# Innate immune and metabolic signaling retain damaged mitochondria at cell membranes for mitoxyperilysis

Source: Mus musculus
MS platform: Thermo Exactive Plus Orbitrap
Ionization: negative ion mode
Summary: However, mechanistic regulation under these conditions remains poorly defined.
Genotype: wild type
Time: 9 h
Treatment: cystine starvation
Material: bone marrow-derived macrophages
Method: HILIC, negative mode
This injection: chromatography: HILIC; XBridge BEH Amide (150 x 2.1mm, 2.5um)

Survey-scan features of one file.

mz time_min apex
284.2674 12.53 3.7e4
376.2240 12.58 2.4e5
416.1283 12.58 2.4e5
412.2007 12.58 1.1e5
163.8402 12.58 4.9e4
452.1050 12.58 4.6e4
414.1974 12.58 3.7e4
350.1508 12.62 1.9e5
108.0203 12.62 5.5e4
187.0027 12.62 5.3e4
252.0874 12.62 4.3e4
451.1652 12.62 4.1e4
607.2889 12.62 3.7e4
494.2518 12.66 8.6e4
256.0769 12.70 4.7e5
146.0823 12.70 4.2e5
279.1017 12.70 1.7e5
401.1345 12.70 1.6e5
158.0337 12.70 1.5e5
496.2676 12.70 1.1e5
194.0458 12.70 8.8e4
403.1315 12.70 5.8e4
193.0133 12.74 7.0e5
97.0043 12.74 5.4e5
88.0403 12.74 2.5e5
595.2892 12.74 1.5e5
425.1384 12.74 1.4e5
197.0760 12.74 6.5e4
389.1615 12.74 6.4e4
298.0697 12.74 5.1e4
322.0768 12.74 4.9e4
71.0496 12.74 4.9e4
114.0309 12.78 6.7e5
140.0102 12.78 1.1e5
198.9543 12.78 8.9e4
296.0998 12.78 6.5e4
332.0764 12.78 5.5e4
392.1648 12.78 4.3e4
465.1810 12.82 9.5e4
342.2398 12.82 8.6e4
136.8620 12.82 7.8e4
378.2163 12.82 6.8e4
501.1575 12.82 5.3e4
289.1038 12.82 4.8e4
196.0728 12.86 1.1e6
585.3413 12.86 6.0e5
352.1433 12.86 1.7e5
340.2240 12.86 1.2e5
201.0535 12.86 1.1e5
431.1967 12.86 5.2e4
229.1191 12.86 4.8e4
259.1297 12.90 9.5e5
569.2737 12.90 9.7e4
585.3051 12.90 9.0e4
583.3256 12.95 4.3e5
290.0879 12.95 1.7e5
351.1020 12.95 4.3e4
139.9846 12.99 5.2e5
313.1323 12.99 5.2e5
262.0597 12.99 5.1e5
411.1077 12.99 3.8e5
241.1192 12.99 2.7e5
229.0483 12.99 1.2e5
344.1826 12.99 1.0e5
224.0596 12.99 7.5e4
300.1563 12.99 7.2e4
669.4882 12.99 5.9e4
278.1527 12.99 4.7e4
231.0453 12.99 4.5e4
633.5118 12.99 4.4e4
571.2894 13.03 4.6e5
682.3123 13.03 9.5e4
189.0339 13.03 6.4e4
136.8631 13.07 8.0e5
557.3102 13.07 3.0e5
192.0332 13.07 5.9e4
226.9684 13.11 1.4e5
526.1645 13.11 1.2e5
305.1174 13.11 5.7e4
130.0510 13.15 6.7e5
392.2190 13.15 7.2e4
417.1812 13.15 5.0e4
205.0173 13.15 4.1e4
293.1140 13.19 6.3e5
499.3069 13.19 2.2e5
208.0615 13.19 8.2e4
199.0976 13.19 5.1e4
329.4829 13.19 4.5e4
134.0230 13.23 2.5e5
108.0200 13.23 2.3e5
244.1685 13.23 2.2e5
245.1780 13.23 1.9e5
233.0598 13.23 1.7e5
91.6326 13.23 1.0e5
245.1751 13.23 9.5e4
275.1030 13.23 9.2e4
461.2068 13.23 9.0e4
130.0873 13.23 8.7e4
199.1815 13.23 8.3e4
63.6765 13.23 7.6e4
283.0680 13.27 1.9e5
330.0691 13.27 1.9e5
279.1014 13.27 1.8e5
331.0885 13.27 1.6e5
363.0613 13.27 1.6e5
267.0252 13.27 1.4e5
148.8637 13.27 1.1e5
62.8614 13.27 1.0e5
147.0311 13.27 8.6e4
174.0772 13.27 8.0e4
266.9854 13.27 6.3e4
365.0909 13.27 6.1e4
131.0349 13.31 8.9e4
247.0755 13.31 6.6e4
305.0812 13.31 5.9e4
264.1435 13.35 3.2e5
233.0602 13.35 3.0e5
299.1163 13.35 1.5e5
192.0336 13.35 1.5e5
245.1139 13.35 9.0e4
226.9685 13.35 8.2e4
169.8337 13.35 7.9e4
402.2397 13.35 6.1e4
61.9878 13.39 4.5e5
366.1593 13.39 2.4e5
123.9020 13.39 2.0e5
215.0327 13.39 1.1e5
247.0761 13.39 6.3e4
573.1282 13.39 5.0e4
167.8367 13.43 8.6e4
314.2084 13.47 1.7e5
593.3071 13.47 1.6e5
163.0257 13.47 5.1e4
291.1016 13.51 4.0e5
370.0997 13.51 3.6e5
372.0964 13.51 1.6e5
89.9695 13.51 1.2e5
125.9002 13.51 1.1e5
350.1852 13.51 8.9e4
267.1330 13.51 7.6e4
267.1954 13.51 7.3e4
134.0232 13.55 2.8e5
189.0339 13.55 2.7e5
71.0536 13.55 1.8e5
216.0876 13.55 8.8e4
125.8991 13.55 8.7e4
735.9191 13.55 8.4e4
266.9863 13.55 6.9e4
134.8660 13.59 9.4e5
166.8365 13.59 7.3e5
749.9359 13.59 2.6e5
571.1312 13.59 2.1e5
224.0597 13.59 2.1e5
130.0509 13.59 2.0e5
297.1046 13.59 1.9e5
535.1534 13.59 1.8e5
91.6330 13.59 9.7e4
62.8614 13.59 9.5e4
66.8946 13.59 9.1e4
155.0463 13.59 8.8e4
136.0281 13.59 8.8e4
299.1012 13.59 7.1e4
810.5326 13.59 6.1e4
147.0310 13.59 6.1e4
66.6446 13.59 4.0e4
304.0473 13.63 8.1e5
279.1015 13.63 4.0e5
163.8394 13.63 4.0e5
306.0443 13.63 2.5e5
267.1201 13.63 2.0e5
137.9866 13.63 1.7e5
330.1670 13.63 1.3e5
177.0416 13.63 1.3e5
736.9271 13.63 1.3e5
737.9271 13.63 9.6e4
290.0879 13.66 1.5e5
148.8638 13.66 1.3e5
677.3935 13.66 6.3e4
708.8945 13.66 5.8e4
694.8800 13.70 1.0e6
158.8467 13.70 1.0e6
364.2008 13.70 1.0e5
706.9022 13.70 7.2e4
298.0697 13.74 2.4e5
123.9021 13.74 2.2e5
328.2240 13.74 1.5e5
320.1283 13.74 6.0e4
351.1019 13.74 5.7e4
397.2456 13.74 5.5e4
151.0262 13.74 5.2e4
358.1806 13.74 4.7e4
364.1878 13.74 4.5e4
885.5537 13.74 4.2e4
166.8337 13.78 5.1e5
466.2112 13.78 3.8e5
198.0901 13.78 2.6e5
831.4105 13.78 1.3e5
169.8338 13.78 9.4e4
360.1963 13.78 8.2e4
447.1919 13.78 8.2e4
155.9110 13.78 7.2e4
162.0230 13.78 4.9e4
127.8973 13.78 4.7e4
304.0628 13.82 2.9e5
150.0421 13.82 1.9e5
128.9992 13.82 8.3e4
130.9962 13.82 5.2e4
157.9084 13.82 5.0e4
302.0660 13.86 1.1e6
70.9457 13.86 7.8e5
72.9427 13.86 6.4e5
402.1224 13.86 1.6e5
366.1458 13.86 1.3e5
334.1770 13.95 1.3e5
330.2032 13.95 1.0e5
299.1166 13.99 2.6e5
370.1539 13.99 6.4e4
264.1371 13.99 4.0e4
136.8631 14.03 1.1e6
329.1272 14.03 6.0e5
142.9729 14.03 2.9e5
144.9699 14.03 1.1e5
850.9605 14.03 8.4e4
326.2082 14.03 7.9e4
123.9492 14.03 6.0e4
125.8728 14.03 4.0e4
838.0107 14.03 3.6e4
338.1275 14.07 4.8e5
851.9686 14.07 3.4e5
87.9724 14.07 3.4e5
837.9537 14.07 1.4e5
197.9731 14.07 7.3e4
702.8767 14.07 6.8e4
373.1880 14.07 5.4e4
106.9227 14.07 4.9e4
810.9278 14.11 1.6e5
127.8735 14.11 8.3e4
824.9432 14.11 8.0e4
344.2190 14.11 6.8e4
191.8164 14.11 5.6e4
803.9205 14.11 4.7e4
694.0034 14.11 4.4e4
844.9601 14.11 4.0e4
236.0788 14.11 3.7e4
694.6696 14.11 3.7e4
838.9606 14.15 2.7e5
195.9760 14.15 1.5e5
330.1668 14.15 1.2e5
193.8134 14.15 7.0e4
125.9463 14.15 5.6e4
108.9198 14.15 4.4e4
495.2154 14.15 3.5e4
140.9759 14.19 3.2e5
193.9789 14.19 1.1e5
162.8622 14.19 7.6e4
108.9019 14.19 6.9e4
261.0410 14.19 6.6e4
166.0508 14.19 4.3e4
135.9709 14.19 3.8e4
183.0158 14.19 3.7e4
239.0591 14.23 6.6e5
197.8079 14.23 6.1e5
96.9221 14.23 3.7e5
230.1529 14.23 2.5e5
330.2032 14.23 2.4e5
297.1043 14.23 2.0e5
185.1658 14.23 1.8e5
366.1800 14.23 1.0e5
332.9522 14.23 9.9e4
227.1036 14.23 8.3e4
312.9826 14.23 8.3e4
299.1012 14.23 7.6e4
314.9798 14.23 7.3e4
427.2560 14.23 7.3e4
259.9912 14.23 7.1e4
837.3452 14.23 5.3e4
237.0911 14.23 5.2e4
393.1908 14.23 5.1e4
255.9679 14.23 4.6e4
227.0674 14.23 4.3e4
219.0775 14.23 3.6e4
291.9445 14.27 1.1e6
147.0452 14.27 9.7e5
200.0483 14.27 8.3e5
190.0543 14.27 7.2e5
148.8638 14.27 6.7e5
195.8108 14.27 4.4e5
829.9535 14.27 4.2e5
295.9373 14.27 3.3e5
134.8836 14.27 1.7e5
187.0377 14.27 1.7e5
330.9555 14.27 1.5e5
127.8735 14.27 1.2e5
257.9944 14.27 1.1e5
357.2143 14.27 1.1e5
297.9340 14.27 9.6e4
129.8703 14.27 8.5e4
315.9889 14.27 7.5e4
150.8609 14.27 6.7e4
165.0688 14.27 6.1e4
174.8286 14.27 5.8e4
616.2365 14.27 5.7e4
131.0907 14.27 5.2e4
836.0141 14.27 4.8e4
540.2045 14.27 4.7e4
162.8033 14.27 4.4e4
652.2132 14.27 4.2e4
244.0653 14.27 4.0e4
215.0098 14.31 1.1e5
318.1126 14.31 8.7e4
170.9111 14.31 6.4e4
201.8021 14.31 6.3e4
245.1141 14.31 5.9e4
127.8700 14.31 5.7e4
154.9336 14.31 4.2e4
273.9717 14.31 3.7e4
816.9458 14.35 7.5e5
267.0805 14.35 3.1e5
823.9531 14.35 1.8e5
172.8290 14.35 1.1e5
152.9364 14.35 7.3e4
129.8688 14.35 6.3e4
172.8266 14.35 4.6e4
398.1044 14.35 4.3e4
166.9105 14.35 3.9e4
789.9228 14.39 7.6e5
803.9381 14.39 4.3e5
329.1272 14.39 3.4e5
169.8320 14.39 1.4e5
125.8729 14.39 1.2e5
190.0511 14.39 1.1e5
331.1241 14.39 1.0e5
146.0612 14.39 7.7e4
338.1664 14.39 7.0e4
226.0311 14.39 6.9e4
160.8642 14.39 5.8e4
164.8164 14.39 5.6e4
144.0454 14.39 5.5e4
164.8605 14.39 4.8e4
164.7819 14.39 4.6e4
158.9164 14.39 4.0e4
257.9602 14.42 8.8e5
261.1242 14.42 5.0e5
300.1926 14.42 3.8e5
199.8049 14.42 2.8e5
336.1693 14.42 1.6e5
782.9149 14.42 1.3e5
371.2303 14.42 9.6e4
320.1614 14.42 9.3e4
263.9498 14.42 8.8e4
306.0915 14.42 8.6e4
207.0774 14.42 7.5e4
282.0045 14.42 7.2e4
191.0577 14.42 6.7e4
164.8595 14.42 6.0e4
233.0963 14.42 5.6e4
826.9539 14.42 4.7e4
163.0401 14.42 4.2e4
112.9993 14.42 4.2e4
166.0178 14.46 8.2e5
170.8293 14.46 7.3e5
279.0839 14.46 5.5e5
243.0619 14.46 5.3e5
167.8347 14.46 4.9e5
170.8322 14.46 3.2e5
261.9525 14.46 3.1e5
166.0639 14.46 2.6e5
335.0504 14.46 2.5e5
337.0475 14.46 2.1e5
130.0510 14.46 2.0e5
364.1877 14.46 1.5e5
286.1768 14.46 1.3e5
196.0284 14.46 1.3e5
403.1139 14.46 1.1e5
129.8704 14.46 1.0e5
233.0863 14.46 1.0e5
147.0676 14.46 9.8e4
127.8699 14.46 9.5e4
224.0098 14.46 8.5e4
334.1772 14.46 8.4e4
318.1490 14.46 7.0e4
178.0178 14.46 6.8e4
168.0608 14.46 6.8e4
162.8950 14.46 6.1e4
221.9835 14.46 6.0e4
157.1237 14.46 5.0e4
135.9451 14.46 4.8e4
233.0599 14.50 6.4e5
242.0780 14.50 5.8e5
201.0880 14.50 3.0e5
87.0086 14.50 2.9e5
189.0338 14.50 2.3e5
154.8502 14.50 1.4e5
344.2189 14.50 1.2e5
155.0465 14.50 1.1e5
74.9398 14.50 9.3e4
279.0519 14.50 8.7e4
162.8192 14.50 7.7e4
833.9699 14.50 7.6e4
166.9837 14.50 7.0e4
